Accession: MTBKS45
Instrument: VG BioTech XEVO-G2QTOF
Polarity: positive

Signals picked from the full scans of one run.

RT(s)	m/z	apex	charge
48	458.770	6.8e3	-
48	442.797	2.1e3	-
48	206.887	2.6e4	-
48	460.769	3.5e3	-
48	294.844	1.1e3	-
48	208.885	6.5e3	-
48	542.732	6.4e3	1
48	189.161	2.7e3	1
49	122.925	2.0e4	-
49	526.758	2.3e3	-
49	528.757	1.3e3	-
49	444.795	1.0e3	-
49	274.874	3.9e3	-
49	124.924	3.0e3	-
49	190.913	2.1e3	-
49	374.809	1.4e3	-
49	358.835	1.2e3	-
49	276.873	1.1e3	-
49	626.695	9.4e2	-
49	231.990	2.1e3	-
49	546.731	1.0e3	-
49	319.876	2.0e3	-
49	321.874	9.1e2	-
50	571.763	1.0e3	-
50	349.894	8.8e2	-
50	235.914	1.6e3	-
50	175.120	1.9e3	1
50	365.874	9.0e2	-
50	151.952	4.5e3	-
50	156.078	2.0e3	1
50	365.869	9.8e2	-
50	181.963	9.6e2	-
50	264.942	8.4e2	-
50	104.108	9.5e3	-
50	110.010	1.0e3	-
51	265.024	1.1e3	1
51	208.973	1.1e3	-
51	219.027	1.8e3	-
51	203.053	8.5e2	-
51	151.038	9.4e2	-
51	222.989	1.9e3	-
51	249.046	1.1e3	1
52	381.080	2.6e3	-
52	195.978	1.4e3	-
52	238.565	1.1e3	-
52	147.077	3.4e3	1
52	74.061	8.6e2	-
53	277.140	1.4e3	-
53	131.054	1.4e3	-
53	269.097	8.8e2	-
53	236.993	2.7e3	1
53	132.066	9.8e2	-
53	296.067	3.7e4	1
53	120.066	6.4e3	1
53	553.170	4.4e3	1
53	130.051	2.1e4	-
53	277.084	1.8e3	-
53	102.056	4.1e3	1
53	515.215	1.4e3	1
53	140.544	8.6e2	-
53	258.111	3.6e4	1
53	148.061	2.0e4	1
53	84.046	2.3e3	-
53	280.094	1.9e3	-
53	249.039	1.7e3	-
53	373.030	1.6e3	-
54	279.050	1.6e3	-
54	335.076	1.6e3	-
54	223.974	1.3e3	-
55	259.115	1.1e3	-
55	173.022	8.8e2	1
56	247.059	1.4e3	-
56	255.108	8.8e2	1
56	457.116	8.7e2	-
57	455.117	7.3e3	1
57	353.085	1.9e3	-
58	532.225	5.3e3	1
58	154.028	9.8e2	-
58	368.168	9.3e2	1
58	384.147	8.5e2	-
58	399.110	1.1e3	-
58	116.071	3.6e5	1
58	70.066	1.3e4	-
58	231.135	1.9e3	1
58	381.080	2.2e4	-
58	621.244	1.3e3	-
58	162.077	2.9e3	1
58	383.081	2.5e3	1
58	800.306	1.1e3	-
59	458.187	2.3e4	1
59	620.240	3.9e3	-
59	271.080	8.4e2	-
59	343.122	1.5e3	-
59	99.045	1.2e3	-
59	326.118	1.1e3	-
59	145.050	6.0e3	-
59	163.061	2.5e3	-
59	97.029	2.3e3	-
59	69.034	1.2e3	-
59	244.094	8.4e2	1
60	85.029	4.5e3	-
60	344.085	8.7e2	1
60	505.175	9.6e2	-
60	127.040	1.1e4	1
60	325.114	6.5e3	-
60	173.093	1.4e3	-
60	358.100	1.2e3	-
60	196.047	2.6e3	1
60	343.124	2.3e3	-
60	289.093	1.6e3	-
60	109.029	1.6e3	-
60	543.134	2.5e3	-
60	182.031	1.7e3	-
60	704.215	8.9e2	-
60	173.095	8.5e2	-
61	148.062	1.4e3	-
61	533.158	9.7e2	2
61	365.107	2.4e3	1
62	396.040	1.0e3	-
62	460.203	7.7e3	1
62	72.082	2.0e3	-
62	118.087	8.6e3	-
63	119.090	9.0e2	-
65	396.037	1.1e3	-
65	533.156	8.8e2	1
65	362.098	1.4e3	-
66	275.994	1.2e3	-
68	322.972	9.6e2	-
69	322.970	1.3e3	-
70	277.973	2.1e3	1
70	322.973	8.8e2	1
71	460.204	8.6e2	-
73	460.203	9.5e2	-
74	460.198	9.8e2	-
74	72.082	2.6e3	-
78	113.965	9.2e2	-
82	182.031	1.5e3	-
84	179.048	1.2e3	1
84	309.094	8.8e2	-
85	128.952	8.8e2	-
88	150.059	2.6e3	-
88	133.033	2.5e3	-
89	196.046	9.0e2	-
93	308.092	1.3e4	1
93	130.967	8.5e2	-
93	179.050	3.2e3	-
93	162.023	1.0e3	1
94	233.060	1.2e3	-
96	158.962	2.2e3	1
101	141.959	3.3e3	-
101	186.957	1.0e3	-
103	186.958	8.8e2	-
103	116.073	1.4e3	-
105	164.075	4.3e3	1
105	196.047	2.4e4	1
105	358.099	1.1e4	1
105	146.064	1.4e3	-
105	133.033	1.2e3	-
105	132.048	1.1e3	-
105	491.976	9.9e2	1
105	130.033	9.9e2	-
105	411.011	2.2e3	1
106	290.136	6.7e3	1
106	332.135	3.0e3	-
106	128.054	1.5e3	-
106	270.099	1.3e3	1
106	270.097	1.4e3	-
106	130.050	1.1e3	-
106	215.103	9.5e2	-
106	124.040	1.9e3	-
106	161.093	1.3e3	-
107	326.968	4.1e3	-
107	312.130	9.8e2	-
107	211.965	3.0e3	-
107	228.968	2.6e3	-
107	256.963	1.3e3	-
107	116.071	1.9e3	1
108	214.127	1.8e3	-
108	213.124	1.3e4	-
108	119.050	1.2e3	-
109	182.082	1.8e4	1
109	147.045	3.0e3	-
109	136.077	7.8e3	1
109	165.055	1.4e4	1
109	123.045	2.0e3	-
109	166.073	8.5e2	-
110	231.085	2.3e3	-
110	127.040	1.1e3	-
110	470.109	1.9e3	1
110	424.070	9.4e2	1
110	424.063	8.5e2	-
110	145.050	1.0e3	-
110	471.116	8.9e2	-
110	231.084	1.6e3	1
112	130.968	8.6e2	-
113	87.101	9.3e2	-
113	132.103	4.6e4	1
113	86.097	1.2e4	-
117	372.116	1.7e3	-
117	137.063	9.5e2	-
